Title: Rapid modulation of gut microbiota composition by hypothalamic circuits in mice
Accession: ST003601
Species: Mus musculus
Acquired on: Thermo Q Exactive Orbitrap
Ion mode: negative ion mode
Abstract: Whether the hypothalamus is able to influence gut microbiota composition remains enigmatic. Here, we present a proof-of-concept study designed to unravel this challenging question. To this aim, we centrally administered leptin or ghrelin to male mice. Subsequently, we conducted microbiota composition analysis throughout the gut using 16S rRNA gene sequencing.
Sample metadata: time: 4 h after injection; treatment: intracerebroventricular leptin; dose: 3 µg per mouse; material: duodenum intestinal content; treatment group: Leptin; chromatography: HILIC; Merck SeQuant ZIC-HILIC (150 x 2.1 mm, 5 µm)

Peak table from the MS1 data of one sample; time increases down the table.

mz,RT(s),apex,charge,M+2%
704.2977,275,2.6e4,-,-
174.0416,279,5.7e5,-,-
279.9952,279,3.5e5,-,-
376.1439,279,1.4e5,-,-
288.1200,279,1.2e5,-,-
171.0090,279,1.1e5,-,-
156.0313,279,9.7e4,-,-
771.5216,279,7.7e4,1,-
183.0553,279,6.7e4,-,-
91.0166,279,6.4e4,-,-
303.0835,279,6.1e4,-,-
401.1454,279,4.9e4,-,-
240.0008,279,3.6e4,-,-
770.5083,279,3.3e4,-,-
136.0162,279,3.2e4,-,-
745.5031,282,7.4e5,1,-
773.5365,282,5.5e5,1,-
131.0361,282,4.6e5,-,-
175.0257,282,4.3e5,-,-
775.5507,282,2.5e5,1,-
113.0257,282,2.2e5,-,-
71.0139,282,2.1e5,-,-
132.0315,282,1.4e5,-,-
276.9886,282,1.2e5,-,-
241.0470,282,1.0e5,-,-
278.9858,282,7.5e4,-,-
523.2544,282,4.6e4,-,-
115.9219,282,3.6e4,-,-
63.7466,282,2.8e4,-,-
134.0484,285,3.0e5,-,-
93.0101,285,1.1e5,-,-
761.5364,285,7.9e4,1,-
101.0254,285,6.2e4,-,-
347.1350,285,6.0e4,-,-
114.0209,285,4.6e4,-,-
136.8928,285,3.4e4,-,-
160.8980,285,3.4e4,-,-
291.0832,289,2.0e5,-,-
158.9920,289,4.7e4,-,-
204.0884,289,4.7e4,-,-
